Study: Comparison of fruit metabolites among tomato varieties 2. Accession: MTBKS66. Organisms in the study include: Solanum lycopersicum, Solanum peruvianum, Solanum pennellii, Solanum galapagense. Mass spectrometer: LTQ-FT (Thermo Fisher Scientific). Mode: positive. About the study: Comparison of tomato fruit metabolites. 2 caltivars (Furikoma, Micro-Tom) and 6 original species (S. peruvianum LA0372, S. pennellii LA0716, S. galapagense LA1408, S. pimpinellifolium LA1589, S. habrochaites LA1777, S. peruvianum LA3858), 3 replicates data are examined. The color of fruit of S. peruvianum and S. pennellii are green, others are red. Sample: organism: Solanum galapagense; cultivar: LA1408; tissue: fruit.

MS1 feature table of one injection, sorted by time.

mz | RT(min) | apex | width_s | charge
818.411 | 28.62 | 1.5e4 | 39 | 2
540.601 | 28.62 | 9.1e3 | 13 | -
207.159 | 28.62 | 8.0e3 | 9 | -
271.188 | 28.68 | 7.4e3 | 28 | -
195.087 | 28.71 | 6.3e3 | 26 | -
266.232 | 28.74 | 3.0e4 | 22 | -
239.212 | 28.74 | 1.6e4 | 67 | -
308.000 | 28.74 | 1.3e4 | 27 | -
143.118 | 28.74 | 1.2e4 | 18 | -
379.042 | 28.74 | 4.9e3 | 11 | -
142.097 | 28.77 | 5.7e4 | 16 | -
249.206 | 28.77 | 2.9e4 | 27 | -
348.274 | 28.77 | 2.5e4 | 13 | -
313.237 | 28.80 | 3.4e4 | 21 | -
1101.661 | 28.80 | 8.0e3 | 32 | -
645.291 | 28.83 | 2.6e4 | 7 | -
274.079 | 28.86 | 9.8e3 | 10 | -
378.045 | 28.86 | 6.4e3 | 30 | -
379.038 | 28.89 | 7.3e4 | 118 | -
249.206 | 28.89 | 2.9e4 | 18 | -
295.227 | 28.89 | 1.3e4 | 25 | -
1118.719 | 28.93 | 2.3e4 | 35 | -
810.933 | 28.93 | 8.1e3 | 17 | -
541.615 | 28.96 | 9.9e3 | 30 | -
812.417 | 28.96 | 8.0e3 | 39 | -
545.943 | 28.99 | 1.1e4 | 38 | -
142.097 | 29.06 | 6.4e4 | 40 | -
266.233 | 29.06 | 2.4e4 | 8 | -
224.186 | 29.09 | 1.5e4 | 72 | -
143.118 | 29.09 | 1.1e4 | 39 | -
540.933 | 29.09 | 8.1e3 | 14 | 3
266.232 | 29.13 | 3.5e4 | 32 | -
469.353 | 29.13 | 2.8e4 | 30 | 1
294.264 | 29.13 | 1.1e4 | 15 | -
1125.681 | 29.13 | 1.0e4 | 75 | -
377.035 | 29.16 | 5.5e3 | 36 | -
244.191 | 29.18 | 4.4e4 | 9 | -
377.046 | 29.21 | 5.0e3 | 20 | -
380.040 | 29.27 | 6.3e3 | 16 | -
249.206 | 29.30 | 2.9e4 | 17 | -
143.101 | 29.30 | 9.3e3 | 13 | -
252.217 | 29.30 | 8.1e3 | 13 | -
324.207 | 29.33 | 7.4e3 | 40 | -
294.264 | 29.43 | 9.7e3 | 62 | -
198.185 | 29.47 | 1.5e4 | 157 | -
546.277 | 29.47 | 8.8e3 | 28 | -
309.998 | 29.50 | 1.4e4 | 98 | -
207.159 | 29.54 | 1.6e4 | 12 | -
470.357 | 29.54 | 1.1e4 | 41 | -
811.436 | 29.54 | 5.6e3 | 25 | -
236.114 | 29.57 | 7.8e3 | 25 | -
267.236 | 29.57 | 7.2e3 | 23 | -
142.097 | 29.60 | 5.8e4 | 21 | -
810.447 | 29.60 | 5.3e3 | 17 | -
195.088 | 29.63 | 6.5e3 | 11 | -
239.212 | 29.66 | 1.4e4 | 23 | -
236.184 | 29.69 | 6.1e4 | 39 | -
1123.641 | 29.72 | 8.1e3 | 61 | -
271.188 | 29.72 | 8.0e3 | 53 | -
380.041 | 29.72 | 5.9e3 | 20 | -
376.041 | 29.83 | 2.7e4 | 30 | -
541.275 | 29.83 | 8.8e3 | 23 | -
236.114 | 29.83 | 4.4e3 | 15 | -
469.353 | 29.86 | 3.3e4 | 40 | -
382.029 | 29.86 | 1.7e4 | 13 | -
612.208 | 29.86 | 1.0e4 | 28 | -
1118.688 | 29.86 | 1.0e4 | 22 | -
379.034 | 29.90 | 8.8e3 | 15 | -
224.186 | 29.97 | 1.4e4 | 38 | -
546.277 | 29.97 | 8.0e3 | 20 | -
324.207 | 29.97 | 7.2e3 | 22 | -
249.206 | 30.01 | 3.3e4 | 22 | -
142.097 | 30.05 | 5.8e4 | 30 | -
266.232 | 30.05 | 3.5e4 | 46 | -
239.212 | 30.05 | 1.4e4 | 39 | -
207.159 | 30.05 | 1.2e4 | 58 | -
195.087 | 30.05 | 6.6e3 | 20 | -
379.038 | 30.12 | 7.1e4 | 40 | -
810.432 | 30.12 | 1.6e4 | 100 | -
1120.728 | 30.12 | 7.1e3 | 20 | -
1102.664 | 30.12 | 6.8e3 | 13 | -
309.997 | 30.16 | 1.5e4 | 26 | -
142.097 | 30.19 | 5.1e4 | 13 | -
376.042 | 30.19 | 3.4e4 | 16 | -
610.211 | 30.19 | 9.0e3 | 50 | -
379.039 | 30.23 | 6.7e4 | 13 | -
1124.645 | 30.23 | 4.8e3 | 13 | -
812.417 | 30.27 | 9.2e3 | 74 | -
380.016 | 30.30 | 5.3e3 | 10 | -
323.305 | 30.33 | 5.3e4 | 5 | -
289.237 | 30.33 | 4.6e4 | 11 | -
249.206 | 30.42 | 3.0e4 | 9 | -
435.250 | 30.45 | 2.5e4 | 17 | -
545.943 | 30.45 | 1.5e4 | 32 | -
236.178 | 30.45 | 5.9e3 | 13 | -
377.041 | 30.48 | 8.0e4 | 109 | -
236.184 | 30.48 | 6.5e4 | 17 | -
381.035 | 30.52 | 2.5e4 | 87 | -
308.000 | 30.52 | 1.6e4 | 125 | -
266.232 | 30.55 | 3.3e4 | 17 | -
382.029 | 30.55 | 1.5e4 | 11 | -
435.250 | 30.59 | 3.2e4 | 9 | -
273.076 | 30.59 | 1.9e4 | 13 | -
610.294 | 30.59 | 1.3e4 | 54 | -
612.208 | 30.59 | 8.8e3 | 23 | -
1102.665 | 30.59 | 8.5e3 | 15 | -
379.038 | 30.62 | 7.3e4 | 46 | 1
142.097 | 30.62 | 5.7e4 | 40 | -
541.615 | 30.62 | 9.2e3 | 47 | -
811.381 | 30.62 | 7.9e3 | 17 | -
478.292 | 30.66 | 5.3e3 | 11 | -
551.351 | 30.69 | 1.0e4 | 24 | -
469.347 | 30.69 | 9.9e3 | 53 | -
376.043 | 30.73 | 3.1e4 | 13 | -
810.446 | 30.77 | 5.7e3 | 21 | -
377.034 | 30.80 | 6.2e3 | 42 | -
818.912 | 30.84 | 1.8e4 | 88 | -
143.118 | 30.84 | 1.1e4 | 76 | -
758.586 | 30.84 | 7.7e3 | 15 | -
143.060 | 30.84 | 6.9e3 | 26 | -
540.626 | 30.84 | 5.9e3 | 19 | -
379.031 | 30.84 | 5.5e3 | 15 | -
609.309 | 30.84 | 5.4e3 | 11 | -
266.232 | 30.87 | 3.4e4 | 30 | -
239.212 | 30.91 | 1.5e4 | 88 | -
382.029 | 30.94 | 1.8e4 | 34 | -
834.408 | 30.94 | 7.4e3 | 44 | -
377.045 | 30.94 | 6.3e3 | 23 | -
435.250 | 30.98 | 3.5e4 | 32 | -
249.206 | 30.98 | 3.1e4 | 38 | -
224.186 | 30.98 | 1.4e4 | 59 | -
391.284 | 31.01 | 1.0e4 | 95 | -
812.419 | 31.05 | 7.0e3 | 28 | -
142.097 | 31.08 | 5.7e4 | 15 | -
1120.725 | 31.08 | 8.8e3 | 17 | -
313.237 | 31.12 | 3.0e4 | 8 | -
609.241 | 31.12 | 8.0e3 | 18 | -
329.232 | 31.15 | 4.6e4 | 12 | -
308.000 | 31.19 | 1.5e4 | 18 | -
376.042 | 31.22 | 3.0e4 | 18 | -
1123.640 | 31.22 | 9.0e3 | 50 | -
810.877 | 31.29 | 1.4e4 | 141 | -
541.616 | 31.29 | 8.9e3 | 16 | -
435.250 | 31.32 | 2.7e4 | 50 | -
810.447 | 31.32 | 5.8e3 | 28 | -
435.244 | 31.32 | 4.9e3 | 16 | -
379.038 | 31.39 | 7.8e4 | 42 | 1
810.398 | 31.39 | 3.9e4 | 28 | -
309.998 | 31.39 | 1.6e4 | 63 | -
249.206 | 31.42 | 2.8e4 | 50 | -
812.417 | 31.42 | 8.8e3 | 18 | -
541.281 | 31.45 | 2.9e4 | 69 | -
273.076 | 31.48 | 1.8e4 | 30 | -
142.097 | 31.50 | 5.0e4 | 9 | -
381.035 | 31.50 | 2.7e4 | 66 | -
612.207 | 31.50 | 1.1e4 | 22 | -
1102.664 | 31.50 | 7.8e3 | 40 | -
1495.775 | 31.53 | 1.2e4 | 14 | -
266.232 | 31.56 | 3.4e4 | 26 | -
382.029 | 31.56 | 1.4e4 | 11 | -
810.935 | 31.59 | 1.2e4 | 205 | -
759.557 | 31.59 | 8.4e3 | 37 | -
609.240 | 31.59 | 7.7e3 | 28 | -
377.037 | 31.66 | 1.0e4 | 19 | -
236.184 | 31.69 | 6.7e4 | 49 | -
308.001 | 31.69 | 1.7e4 | 64 | -
198.185 | 31.69 | 1.4e4 | 36 | -
812.419 | 31.69 | 1.1e4 | 40 | -
546.277 | 31.69 | 9.2e3 | 32 | -
612.288 | 31.79 | 7.0e3 | 18 | -
142.098 | 31.83 | 5.0e4 | 10 | -
1120.727 | 31.83 | 8.5e3 | 22 | -
607.264 | 31.86 | 1.5e4 | 73 | -
236.184 | 31.90 | 6.5e4 | 32 | -
382.029 | 31.90 | 1.7e4 | 18 | -
207.159 | 31.90 | 1.0e4 | 61 | -
142.098 | 31.93 | 4.5e4 | 24 | -
541.616 | 31.93 | 1.2e4 | 97 | -
1141.657 | 31.93 | 8.5e3 | 18 | -
266.232 | 31.96 | 2.8e4 | 8 | -
546.278 | 31.96 | 1.3e4 | 14 | -
541.609 | 32.00 | 6.3e3 | 16 | -
379.038 | 32.03 | 7.8e4 | 58 | -
810.879 | 32.03 | 1.3e4 | 28 | -
610.211 | 32.03 | 8.2e3 | 147 | -
235.159 | 32.03 | 3.4e3 | 12 | -
142.097 | 32.06 | 5.3e4 | 20 | -
378.038 | 32.10 | 3.5e4 | 261 | -
266.232 | 32.10 | 2.9e4 | 8 | -
309.998 | 32.10 | 1.8e4 | 48 | -
758.553 | 32.13 | 1.7e4 | 70 | -
224.186 | 32.13 | 1.5e4 | 42 | -
540.939 | 32.16 | 1.3e4 | 22 | -
236.184 | 32.23 | 5.8e4 | 8 | -
266.233 | 32.26 | 3.4e4 | 61 | -
345.227 | 32.26 | 3.3e4 | 10 | -
142.097 | 32.29 | 4.8e4 | 12 | -
249.206 | 32.29 | 2.8e4 | 16 | -
207.159 | 32.29 | 1.1e4 | 32 | -
143.118 | 32.32 | 9.8e3 | 20 | -
